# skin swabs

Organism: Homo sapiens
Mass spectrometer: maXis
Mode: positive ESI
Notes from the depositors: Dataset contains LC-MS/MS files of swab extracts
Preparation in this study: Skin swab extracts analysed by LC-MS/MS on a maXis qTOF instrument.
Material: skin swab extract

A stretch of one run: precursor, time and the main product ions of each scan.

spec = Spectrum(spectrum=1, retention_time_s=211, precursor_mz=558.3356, peaks=[(89.060, 24), (133.085, 100), (134.090, 10), (177.111, 49), (221.139, 23), (265.167, 22), (353.213, 9), (546.840, 32), (547.337, 17), (547.835, 16), (549.318, 27), (549.814, 19), (555.351, 45), (555.851, 16)])

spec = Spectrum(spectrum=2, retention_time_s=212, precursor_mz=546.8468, peaks=[(89.066, 33), (103.041, 60), (133.085, 52), (161.096, 23), (164.922, 21), (177.110, 100), (205.102, 30), (236.116, 21), (256.141, 21), (292.154, 22), (298.677, 24), (408.174, 25), (462.295, 25), (529.322, 40)])

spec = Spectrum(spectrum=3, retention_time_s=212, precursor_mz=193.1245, peaks=[(161.145, 100)])

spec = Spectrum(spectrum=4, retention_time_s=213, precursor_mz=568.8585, peaks=[(89.062, 78), (131.073, 22), (133.089, 100), (134.090, 37), (177.115, 77), (178.121, 27), (216.126, 29), (221.149, 31), (243.153, 24), (252.161, 24), (327.207, 24), (343.220, 21), (566.294, 22), (567.291, 29)])

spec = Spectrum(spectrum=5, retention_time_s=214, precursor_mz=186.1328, peaks=[(81.070, 18), (99.061, 25), (99.966, 9), (112.929, 14), (116.053, 18), (126.970, 17), (128.954, 32), (145.104, 38), (163.114, 100), (163.938, 14), (163.965, 22), (164.118, 11), (181.121, 19)])

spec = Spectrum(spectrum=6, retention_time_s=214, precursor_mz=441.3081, peaks=[(87.079, 25), (103.075, 78), (117.092, 42), (221.147, 28), (229.109, 35), (233.082, 23), (263.170, 34), (329.209, 24), (365.287, 30), (377.198, 30), (410.235, 31), (412.202, 26), (423.193, 23), (441.304, 100)])

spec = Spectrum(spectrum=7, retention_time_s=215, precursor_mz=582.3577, peaks=[(89.054, 62), (89.065, 63), (107.125, 23), (133.082, 100), (177.104, 60), (193.051, 39), (221.129, 40), (221.154, 24), (243.105, 24), (307.183, 26), (353.213, 23), (538.348, 28), (563.257, 34), (580.331, 24)])

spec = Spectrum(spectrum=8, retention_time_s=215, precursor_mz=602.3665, peaks=[(89.062, 19), (133.087, 100), (177.117, 56), (199.099, 16), (221.147, 28), (235.157, 18), (590.867, 44), (591.366, 50), (593.346, 49), (593.846, 22), (599.384, 26), (599.876, 47), (600.382, 16), (602.372, 36)])

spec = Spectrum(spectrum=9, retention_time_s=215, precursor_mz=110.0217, peaks=[(89.497, 19), (98.512, 100), (110.018, 79)])

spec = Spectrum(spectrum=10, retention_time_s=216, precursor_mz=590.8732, peaks=[(89.059, 32), (103.044, 52), (117.058, 23), (117.092, 22), (133.090, 100), (221.137, 25), (265.173, 22), (277.023, 26), (287.107, 25), (323.174, 27), (346.175, 21), (407.129, 24), (525.771, 26), (577.254, 25)])

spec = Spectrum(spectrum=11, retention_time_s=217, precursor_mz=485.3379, peaks=[(89.064, 33), (103.078, 100), (133.086, 87), (205.140, 53), (206.151, 31), (219.161, 39), (307.016, 36), (348.274, 37), (410.101, 31), (427.307, 54), (428.294, 37), (479.767, 31), (482.379, 31), (485.338, 69)])

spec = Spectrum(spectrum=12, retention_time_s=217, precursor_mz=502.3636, peaks=[(103.076, 19), (147.105, 9), (161.115, 8), (205.144, 9), (207.147, 8), (307.213, 11), (321.232, 7), (485.332, 80), (486.337, 25), (487.346, 9), (488.277, 7), (500.248, 7), (500.338, 10), (502.361, 100)])

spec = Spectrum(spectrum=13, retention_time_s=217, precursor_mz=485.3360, peaks=[(76.898, 36), (103.081, 36), (133.088, 65), (147.105, 67), (155.111, 43), (161.108, 36), (205.142, 100), (223.160, 42), (249.175, 55), (321.230, 53), (451.259, 36), (475.212, 40), (483.386, 45), (485.334, 64)])

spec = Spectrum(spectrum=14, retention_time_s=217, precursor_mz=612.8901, peaks=[(89.062, 27), (103.078, 17), (124.078, 18), (133.085, 100), (147.113, 18), (177.115, 63), (178.114, 22), (199.121, 17), (209.059, 17), (228.127, 23), (287.177, 19), (468.203, 16), (610.311, 17), (611.327, 17)])

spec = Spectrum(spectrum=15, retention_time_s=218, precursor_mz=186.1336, peaks=[(104.059, 27), (107.054, 20), (126.970, 12), (127.093, 34), (129.971, 24), (145.111, 15), (163.118, 21), (168.122, 19), (186.131, 100)])

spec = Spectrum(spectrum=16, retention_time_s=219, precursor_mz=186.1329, peaks=[(89.041, 7), (127.093, 28), (128.094, 10), (139.984, 14), (145.103, 67), (163.116, 47), (164.120, 15), (168.095, 7), (169.116, 14), (169.160, 16), (181.956, 16), (186.133, 100)])

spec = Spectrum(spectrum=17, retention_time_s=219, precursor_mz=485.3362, peaks=[(113.060, 45), (117.093, 30), (133.092, 32), (147.102, 57), (161.113, 30), (177.116, 48), (191.128, 57), (192.138, 30), (205.139, 46), (228.154, 35), (280.256, 32), (293.198, 40), (470.956, 33), (485.337, 100)])

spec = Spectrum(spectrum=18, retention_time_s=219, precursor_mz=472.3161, peaks=[(87.042, 46), (89.060, 47), (133.090, 49), (152.059, 55), (153.089, 57), (161.081, 60), (219.117, 63), (233.148, 47), (286.194, 56), (391.222, 54), (445.253, 100), (453.259, 66), (455.256, 53), (455.295, 49)])

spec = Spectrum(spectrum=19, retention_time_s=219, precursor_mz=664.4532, peaks=[(133.086, 78), (175.098, 17), (177.112, 23), (178.116, 25), (219.124, 15), (221.135, 26), (237.080, 21), (281.108, 14), (327.198, 15), (523.270, 27), (622.032, 100), (623.042, 23), (657.414, 14), (664.445, 89)])

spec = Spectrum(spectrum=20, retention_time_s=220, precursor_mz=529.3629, peaks=[(133.084, 58), (177.113, 100), (205.141, 45), (244.169, 32), (263.199, 35), (265.108, 48), (409.137, 45), (422.247, 34), (442.205, 36), (454.748, 38), (495.293, 42), (511.286, 30), (526.390, 41), (527.292, 32)])

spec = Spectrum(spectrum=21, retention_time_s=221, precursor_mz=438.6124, peaks=[(89.061, 100), (90.063, 30), (103.039, 30), (124.084, 36), (133.086, 99), (177.113, 75), (191.091, 25), (201.109, 25), (248.154, 26), (315.195, 31), (342.945, 29), (371.221, 32), (424.247, 29), (436.357, 33)])

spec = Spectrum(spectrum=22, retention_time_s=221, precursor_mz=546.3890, peaks=[(89.057, 8), (103.074, 9), (129.088, 7), (143.108, 8), (205.148, 8), (219.117, 12), (228.124, 7), (309.189, 8), (419.742, 10), (484.255, 7), (529.351, 63), (530.358, 21), (544.378, 9), (546.383, 100)])

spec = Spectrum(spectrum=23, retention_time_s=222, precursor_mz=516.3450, peaks=[(87.048, 100), (101.057, 35), (117.056, 69), (133.084, 38), (147.107, 33), (243.152, 39), (337.220, 32), (354.167, 32), (369.836, 33), (383.221, 37), (390.736, 48), (469.175, 35), (499.311, 79), (516.337, 95)])

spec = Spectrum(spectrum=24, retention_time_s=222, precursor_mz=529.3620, peaks=[(83.048, 26), (103.077, 72), (131.071, 41), (147.102, 100), (161.124, 36), (191.134, 19), (267.210, 20), (307.130, 19), (353.003, 24), (370.246, 21), (397.208, 21), (472.080, 27), (491.119, 22), (526.394, 31)])

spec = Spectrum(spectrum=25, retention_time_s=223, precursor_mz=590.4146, peaks=[(87.044, 7), (103.076, 8), (133.069, 6), (161.119, 13), (193.043, 6), (273.122, 6), (293.189, 7), (413.271, 9), (424.718, 8), (457.311, 7), (573.380, 24), (574.374, 11), (582.013, 6), (590.411, 100)])

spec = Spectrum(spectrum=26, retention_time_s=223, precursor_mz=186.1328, peaks=[(118.092, 9), (127.094, 16), (128.091, 8), (141.958, 7), (145.105, 8), (145.928, 11), (146.107, 11), (162.812, 9), (163.116, 36), (163.941, 7), (169.115, 9), (186.129, 100)])

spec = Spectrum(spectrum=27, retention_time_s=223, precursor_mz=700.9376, peaks=[(89.061, 100), (113.095, 41), (117.091, 31), (155.098, 35), (221.140, 29), (235.118, 57), (265.157, 38), (353.236, 27), (493.209, 38), (583.163, 34), (583.299, 28), (606.591, 37), (644.004, 31), (685.333, 39)])

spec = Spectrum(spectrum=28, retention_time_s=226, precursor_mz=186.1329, peaks=[(100.931, 12), (127.096, 54), (127.975, 9), (139.108, 14), (142.077, 12), (145.104, 100), (145.957, 16), (151.040, 19), (162.001, 14), (163.114, 68), (164.029, 15), (164.118, 34), (183.120, 4)])

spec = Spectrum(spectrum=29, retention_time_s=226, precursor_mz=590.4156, peaks=[(103.073, 11), (143.117, 13), (173.119, 12), (178.111, 9), (191.124, 17), (221.999, 8), (249.166, 10), (374.967, 9), (393.058, 10), (408.223, 9), (472.290, 11), (573.383, 25), (588.384, 13), (590.409, 100)])

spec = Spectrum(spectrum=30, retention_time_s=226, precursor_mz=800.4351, peaks=[(133.088, 30), (177.117, 7), (193.050, 93), (237.080, 36), (238.079, 11), (281.104, 10), (369.146, 21), (457.207, 7), (779.501, 8), (783.404, 9), (784.412, 7), (785.391, 7), (797.530, 10), (800.424, 100)])

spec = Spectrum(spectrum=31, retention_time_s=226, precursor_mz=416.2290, peaks=[(97.100, 20), (149.023, 19), (191.106, 100), (209.123, 19), (219.099, 21), (237.112, 31), (271.169, 30), (289.178, 29), (305.172, 19), (317.172, 19), (345.164, 29), (373.195, 37), (375.206, 19), (414.698, 19)])

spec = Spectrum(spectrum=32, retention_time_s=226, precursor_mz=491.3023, peaks=[(89.060, 49), (119.075, 23), (131.073, 29), (133.087, 100), (133.108, 18), (155.103, 25), (174.119, 19), (177.113, 49), (199.120, 23), (221.140, 26), (309.182, 18), (310.259, 19), (462.767, 18), (489.228, 22)])

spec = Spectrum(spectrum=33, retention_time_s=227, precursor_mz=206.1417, peaks=[(102.050, 9), (162.100, 8), (170.112, 3), (188.139, 9), (189.111, 2), (189.134, 8), (202.017, 8), (206.140, 100)])

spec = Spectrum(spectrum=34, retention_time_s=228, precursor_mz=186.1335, peaks=[(93.035, 16), (99.060, 10), (121.065, 13), (127.100, 4), (128.098, 14), (143.967, 17), (145.106, 84), (163.116, 79), (163.150, 7), (163.944, 18), (164.118, 31), (165.087, 4), (167.140, 14), (186.131, 100)])

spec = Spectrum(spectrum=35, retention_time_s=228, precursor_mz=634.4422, peaks=[(115.074, 7), (133.085, 18), (163.078, 7), (177.109, 9), (178.110, 8), (191.127, 9), (265.165, 7), (275.186, 6), (293.188, 7), (363.140, 7), (421.252, 6), (617.423, 11), (632.429, 10), (634.437, 100)])

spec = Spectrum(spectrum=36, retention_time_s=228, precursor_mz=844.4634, peaks=[(133.084, 9), (164.915, 9), (177.121, 12), (193.050, 100), (193.076, 9), (228.910, 10), (229.126, 11), (237.078, 42), (238.081, 34), (281.103, 16), (353.222, 10), (534.265, 10), (573.284, 9), (808.024, 10)])

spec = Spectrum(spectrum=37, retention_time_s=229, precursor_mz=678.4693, peaks=[(103.079, 9), (133.086, 10), (147.105, 10), (173.132, 8), (191.130, 16), (318.213, 8), (350.932, 8), (535.293, 11), (624.083, 8), (634.709, 10), (661.432, 15), (662.475, 10), (676.436, 11), (678.462, 100)])

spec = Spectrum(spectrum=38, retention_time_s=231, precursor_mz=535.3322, peaks=[(103.038, 44), (133.086, 100), (177.111, 53), (221.138, 81), (221.211, 44), (236.174, 33), (274.188, 44), (296.192, 40), (329.161, 37), (352.673, 39), (353.250, 36), (356.979, 36), (515.222, 39), (529.333, 38)])

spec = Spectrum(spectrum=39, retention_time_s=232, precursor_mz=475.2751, peaks=[(116.080, 9), (126.050, 8), (133.091, 12), (149.024, 9), (172.012, 9), (175.100, 10), (193.050, 100), (206.147, 10), (237.072, 36), (254.139, 8), (356.663, 9), (405.215, 8), (456.250, 8), (473.356, 9)])

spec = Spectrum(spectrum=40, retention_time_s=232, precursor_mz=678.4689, peaks=[(103.079, 59), (133.088, 62), (177.111, 77), (229.184, 100), (366.123, 67), (460.210, 62), (542.200, 62), (554.381, 56), (572.234, 66), (589.641, 55), (647.686, 95), (659.307, 58), (661.450, 58), (676.442, 78)])

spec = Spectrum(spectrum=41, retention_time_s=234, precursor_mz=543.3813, peaks=[(133.093, 100), (144.109, 51), (155.105, 56), (205.149, 50), (207.098, 45), (263.182, 73), (306.197, 47), (307.327, 60), (312.965, 60), (321.224, 59), (518.719, 48), (526.291, 46), (527.359, 50), (541.106, 57)])

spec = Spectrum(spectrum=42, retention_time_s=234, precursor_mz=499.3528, peaks=[(89.061, 20), (133.088, 11), (147.104, 11), (161.118, 18), (177.113, 22), (193.050, 100), (210.112, 12), (237.078, 54), (238.081, 17), (488.770, 21), (489.271, 12), (491.246, 11), (491.735, 11), (491.782, 14)])

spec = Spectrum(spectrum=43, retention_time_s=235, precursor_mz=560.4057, peaks=[(89.062, 9), (103.077, 15), (145.081, 11), (147.104, 10), (191.131, 25), (205.148, 9), (221.187, 9), (229.134, 9), (260.153, 10), (389.209, 9), (409.075, 10), (543.375, 80), (544.387, 21), (560.399, 100)])

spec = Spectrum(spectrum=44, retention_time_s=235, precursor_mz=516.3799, peaks=[(147.104, 18), (161.117, 24), (170.111, 19), (189.111, 16), (193.050, 100), (194.048, 20), (237.072, 18), (278.164, 19), (315.111, 16), (320.232, 16), (409.146, 20), (499.344, 58), (514.357, 26), (516.379, 42)])

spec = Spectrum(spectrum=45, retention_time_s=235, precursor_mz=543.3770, peaks=[(141.057, 72), (173.128, 81), (205.152, 100), (238.961, 81), (249.172, 92), (261.123, 63), (402.201, 65), (409.287, 72), (412.288, 62), (462.336, 70), (498.502, 89), (510.894, 71), (510.991, 69), (543.370, 93)])

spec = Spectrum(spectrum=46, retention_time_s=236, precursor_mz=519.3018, peaks=[(89.058, 31), (177.114, 20), (193.053, 100), (205.148, 14), (238.045, 16), (240.100, 14), (325.132, 16), (328.158, 27), (361.732, 16), (501.787, 21), (504.260, 17), (511.279, 25), (516.326, 16), (516.367, 15)])

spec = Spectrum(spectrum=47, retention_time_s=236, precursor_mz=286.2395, peaks=[(127.111, 16), (156.993, 12), (183.178, 100), (184.174, 19), (184.207, 7), (186.044, 7), (213.122, 11), (228.121, 34), (247.062, 10), (269.174, 18), (269.284, 14)])

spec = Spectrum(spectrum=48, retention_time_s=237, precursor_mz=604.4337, peaks=[(103.076, 23), (133.086, 27), (147.105, 47), (155.101, 21), (161.121, 27), (205.155, 28), (244.164, 19), (263.188, 21), (265.165, 19), (293.197, 18), (453.296, 33), (587.404, 100), (588.417, 25), (602.382, 23)])

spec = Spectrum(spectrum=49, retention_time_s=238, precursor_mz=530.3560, peaks=[(87.043, 33), (133.086, 28), (175.094, 23), (193.050, 100), (193.086, 17), (215.146, 20), (223.113, 18), (237.076, 60), (261.173, 19), (281.097, 28), (413.734, 17), (523.634, 19), (528.307, 19), (530.360, 41)])

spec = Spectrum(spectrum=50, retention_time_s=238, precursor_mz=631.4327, peaks=[(87.047, 43), (89.062, 54), (133.087, 95), (147.103, 51), (177.112, 61), (178.119, 36), (191.127, 51), (205.147, 43), (221.140, 100), (297.238, 24), (354.222, 24), (367.128, 24), (406.141, 29), (416.237, 26)])

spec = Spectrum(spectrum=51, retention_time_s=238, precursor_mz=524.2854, peaks=[(89.062, 10), (133.090, 26), (177.113, 26), (193.050, 100), (207.123, 11), (237.078, 38), (249.056, 10), (261.132, 10), (309.184, 13), (320.142, 12), (426.906, 13), (481.252, 12), (507.498, 13), (522.318, 14)])

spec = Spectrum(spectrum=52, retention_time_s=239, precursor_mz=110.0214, peaks=[(89.010, 25), (98.514, 100), (100.031, 17), (110.020, 15)])

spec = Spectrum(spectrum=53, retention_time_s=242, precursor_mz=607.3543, peaks=[(133.087, 22), (154.059, 22), (155.069, 25), (175.092, 22), (177.112, 25), (193.051, 100), (194.052, 44), (237.075, 72), (281.094, 24), (321.096, 21), (325.136, 22), (345.201, 19), (555.225, 20), (607.347, 45)])

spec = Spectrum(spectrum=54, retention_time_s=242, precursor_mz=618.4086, peaks=[(101.061, 56), (113.061, 48), (133.088, 81), (193.052, 100), (223.944, 44), (237.081, 54), (341.170, 52), (350.174, 49), (373.969, 71), (393.968, 48), (415.161, 46), (475.991, 53), (540.007, 81), (618.406, 92)])

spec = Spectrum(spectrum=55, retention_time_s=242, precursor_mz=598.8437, peaks=[(124.079, 28), (133.083, 27), (177.110, 73), (182.055, 30), (193.050, 100), (194.055, 27), (205.103, 27), (221.134, 31), (237.078, 31), (288.191, 27), (297.153, 33), (369.154, 32), (596.443, 41), (597.275, 31)])

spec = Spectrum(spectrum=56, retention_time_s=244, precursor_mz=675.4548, peaks=[(131.107, 33), (177.111, 56), (228.120, 100), (249.171, 34), (288.148, 31), (292.067, 35), (372.746, 48), (385.268, 31), (395.269, 34), (457.090, 48), (464.320, 36), (469.105, 48), (596.356, 32), (657.458, 41)])

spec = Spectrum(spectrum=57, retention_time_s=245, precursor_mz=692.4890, peaks=[(177.116, 44), (347.182, 43), (359.148, 44), (361.195, 57), (390.261, 50), (450.834, 41), (468.293, 40), (468.966, 41), (613.334, 42), (653.805, 45), (654.411, 45), (675.451, 48), (689.865, 43), (690.461, 100)])

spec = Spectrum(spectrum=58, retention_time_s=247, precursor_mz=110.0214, peaks=[(92.901, 7), (98.014, 12), (99.012, 22), (110.021, 100)])

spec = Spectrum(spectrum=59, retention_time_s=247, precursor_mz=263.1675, peaks=[(131.087, 5), (135.085, 5), (143.022, 7), (181.006, 5), (185.822, 5), (190.056, 8), (195.957, 6), (199.146, 28), (217.159, 35), (218.160, 11), (230.110, 8), (246.143, 5), (247.133, 5), (263.166, 100)])

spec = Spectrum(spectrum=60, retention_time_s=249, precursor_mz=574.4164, peaks=[(117.091, 13), (161.122, 14), (198.107, 12), (206.139, 12), (212.149, 16), (217.091, 12), (244.155, 14), (263.190, 15), (349.198, 14), (555.151, 13), (557.392, 51), (558.390, 27), (560.832, 19), (574.418, 100)])

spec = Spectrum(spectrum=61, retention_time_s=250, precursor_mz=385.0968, peaks=[(131.086, 12), (141.088, 12), (149.027, 14), (171.124, 16), (197.117, 12), (231.133, 12), (257.189, 50), (302.204, 13), (303.199, 13), (319.208, 13), (349.204, 100), (360.210, 12), (367.210, 15), (385.095, 98)])

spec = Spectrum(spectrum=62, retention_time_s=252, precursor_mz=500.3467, peaks=[(87.046, 58), (89.075, 55), (101.061, 51), (147.109, 47), (155.097, 44), (193.058, 47), (203.133, 42), (221.140, 38), (263.096, 41), (273.132, 42), (372.177, 70), (374.204, 39), (483.320, 78), (500.348, 100)])

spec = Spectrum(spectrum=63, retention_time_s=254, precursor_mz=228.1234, peaks=[(121.973, 12), (155.846, 3), (186.950, 10), (194.998, 15), (209.191, 15), (211.107, 11), (228.120, 100)])

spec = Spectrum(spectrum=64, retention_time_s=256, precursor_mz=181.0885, peaks=[(95.049, 35), (95.974, 11), (97.970, 4), (121.018, 9), (126.977, 8), (139.039, 100), (140.952, 8), (141.949, 8), (141.968, 9), (146.982, 10), (159.986, 2), (181.090, 9)])

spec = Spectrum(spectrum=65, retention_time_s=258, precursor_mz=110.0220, peaks=[(87.000, 6), (99.012, 100)])

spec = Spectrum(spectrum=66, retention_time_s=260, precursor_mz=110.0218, peaks=[(88.614, 6), (89.507, 35), (90.121, 4), (98.511, 100)])

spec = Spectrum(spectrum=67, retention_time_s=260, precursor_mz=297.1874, peaks=[(145.100, 15), (194.105, 23), (236.158, 23), (239.237, 27), (241.754, 14), (251.955, 11), (253.195, 15), (257.241, 15), (278.128, 20), (278.184, 18), (279.269, 11), (282.155, 18), (295.257, 14), (297.187, 100)])

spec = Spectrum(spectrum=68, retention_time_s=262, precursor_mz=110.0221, peaks=[(89.509, 29), (97.516, 17), (98.511, 100), (99.512, 50), (110.021, 28)])

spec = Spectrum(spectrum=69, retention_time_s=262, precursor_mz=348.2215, peaks=[(99.080, 8), (181.127, 8), (203.106, 21), (217.059, 10), (218.121, 11), (220.992, 11), (229.117, 9), (236.152, 10), (303.189, 21), (311.208, 11), (331.190, 100), (332.193, 12), (333.192, 8), (346.204, 13)])

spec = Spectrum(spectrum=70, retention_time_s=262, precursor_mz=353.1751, peaks=[(109.104, 40), (117.091, 25), (213.128, 49), (261.179, 31), (287.194, 34), (289.219, 23), (290.201, 24), (291.195, 27), (315.200, 28), (317.173, 22), (333.202, 23), (335.176, 24), (351.221, 33), (353.177, 100)])

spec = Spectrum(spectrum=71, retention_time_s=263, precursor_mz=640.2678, peaks=[(103.040, 15), (155.103, 10), (177.113, 10), (193.051, 30), (237.078, 10), (281.104, 16), (301.088, 9), (385.088, 100), (386.101, 10), (429.127, 16), (623.229, 26), (637.422, 13), (638.406, 15), (640.263, 19)])

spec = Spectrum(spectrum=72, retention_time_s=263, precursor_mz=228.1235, peaks=[(85.099, 7), (97.100, 9), (107.086, 10), (129.059, 10), (163.111, 12), (185.938, 6), (185.989, 7), (193.160, 21), (228.120, 100)])

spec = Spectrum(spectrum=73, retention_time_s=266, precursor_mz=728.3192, peaks=[(133.088, 22), (193.051, 27), (279.073, 10), (375.213, 18), (385.097, 100), (386.094, 23), (429.121, 10), (430.136, 12), (711.288, 47), (712.275, 11), (725.464, 47), (726.385, 10), (726.471, 27), (728.312, 54)])

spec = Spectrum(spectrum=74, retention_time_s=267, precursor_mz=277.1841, peaks=[(147.052, 15), (149.133, 23), (166.061, 23), (223.146, 28), (231.173, 100), (232.185, 12), (251.148, 12), (254.896, 14)])

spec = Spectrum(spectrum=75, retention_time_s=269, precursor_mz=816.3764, peaks=[(147.065, 9), (317.216, 11), (323.114, 7), (341.071, 9), (385.090, 100), (386.091, 22), (414.284, 7), (429.106, 14), (430.124, 10), (463.256, 8), (801.351, 10), (813.519, 50), (814.518, 19), (816.365, 47)])

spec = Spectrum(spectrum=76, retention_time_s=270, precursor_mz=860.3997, peaks=[(202.048, 14), (281.096, 15), (360.087, 20), (385.091, 81), (386.098, 14), (429.112, 22), (430.136, 18), (807.563, 15), (837.204, 20), (839.062, 19), (843.346, 15), (857.545, 83), (858.551, 55), (860.390, 100)])

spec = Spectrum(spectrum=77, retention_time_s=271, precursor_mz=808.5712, peaks=[(103.076, 50), (133.086, 100), (133.134, 42), (147.103, 39), (177.113, 42), (193.161, 39), (293.214, 38), (335.220, 37), (376.217, 36), (739.387, 37), (750.298, 34), (770.095, 39), (791.535, 36), (805.479, 46)])

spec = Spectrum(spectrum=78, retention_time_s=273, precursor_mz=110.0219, peaks=[(87.005, 38), (96.006, 34), (99.007, 23), (110.019, 100)])

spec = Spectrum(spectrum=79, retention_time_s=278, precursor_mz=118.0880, peaks=[(118.085, 100), (118.139, 15), (118.171, 2)])

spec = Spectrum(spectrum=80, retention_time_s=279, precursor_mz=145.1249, peaks=[(89.059, 100), (101.054, 40), (103.952, 31), (121.963, 29), (127.112, 25), (131.955, 30)])

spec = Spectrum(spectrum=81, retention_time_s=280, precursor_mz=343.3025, peaks=[(240.233, 100), (241.237, 16), (242.245, 4)])

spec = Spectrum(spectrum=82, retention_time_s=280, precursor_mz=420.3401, peaks=[(118.090, 32), (135.113, 31), (165.131, 30), (206.134, 100), (252.141, 43), (268.229, 48), (270.240, 92), (285.128, 25), (288.256, 28), (343.176, 26), (356.991, 26), (373.893, 26), (381.195, 33), (418.225, 30)])

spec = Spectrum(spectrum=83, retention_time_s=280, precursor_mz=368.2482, peaks=[(167.110, 17), (181.122, 15), (211.148, 30), (217.158, 18), (243.215, 21), (267.177, 19), (287.195, 35), (289.214, 30), (303.195, 31), (305.209, 28), (333.206, 91), (334.242, 19), (351.215, 100), (352.218, 20)])

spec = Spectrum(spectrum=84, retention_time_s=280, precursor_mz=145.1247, peaks=[(121.968, 100), (123.966, 18), (131.961, 52), (139.973, 20)])

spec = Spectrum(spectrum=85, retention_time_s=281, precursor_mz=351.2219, peaks=[(167.109, 89), (185.131, 27), (199.187, 23), (243.211, 25), (271.207, 69), (287.198, 100), (289.218, 86), (307.218, 33), (317.212, 58), (327.158, 26), (333.205, 71), (335.227, 52), (349.169, 26), (349.200, 83)])

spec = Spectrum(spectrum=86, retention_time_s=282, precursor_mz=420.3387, peaks=[(118.088, 16), (190.118, 12), (211.110, 16), (252.145, 17), (270.251, 15), (309.142, 12), (371.223, 13), (379.790, 13), (381.189, 11), (382.210, 22), (402.194, 12), (402.304, 18), (418.753, 15), (420.333, 100)])

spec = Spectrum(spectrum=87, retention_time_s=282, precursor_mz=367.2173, peaks=[(105.081, 23), (133.089, 28), (147.081, 21), (167.109, 100), (168.112, 24), (179.110, 22), (185.077, 21), (275.204, 31), (285.189, 38), (306.239, 21), (314.183, 22), (321.208, 47), (331.190, 51), (333.195, 33)])

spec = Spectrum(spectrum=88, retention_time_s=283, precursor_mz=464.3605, peaks=[(89.060, 8), (146.084, 5), (147.075, 4), (217.121, 4), (250.171, 8), (252.172, 5), (270.242, 8), (278.159, 8), (288.254, 4), (296.166, 5), (301.214, 5), (425.107, 4), (461.265, 4), (464.357, 100)])

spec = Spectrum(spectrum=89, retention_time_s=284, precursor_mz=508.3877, peaks=[(117.061, 3), (133.091, 4), (163.144, 3), (219.158, 4), (248.155, 3), (250.179, 4), (254.216, 4), (270.239, 3), (285.692, 3), (294.191, 17), (340.199, 7), (448.357, 3), (452.997, 3), (508.385, 100)])

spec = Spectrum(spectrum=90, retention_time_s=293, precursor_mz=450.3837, peaks=[(127.117, 20), (151.059, 21), (221.153, 18), (244.142, 15), (256.263, 69), (257.264, 42), (265.168, 15), (296.190, 20), (300.289, 100), (301.293, 29), (388.326, 19), (430.797, 20), (432.376, 17), (448.329, 15)])

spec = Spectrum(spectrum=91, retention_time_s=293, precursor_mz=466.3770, peaks=[(85.065, 16), (228.231, 14), (242.246, 68), (244.239, 19), (301.219, 13), (307.075, 14), (314.275, 14), (348.667, 14), (351.289, 14), (418.343, 32), (427.105, 13), (431.319, 22), (458.253, 14), (464.353, 100)])
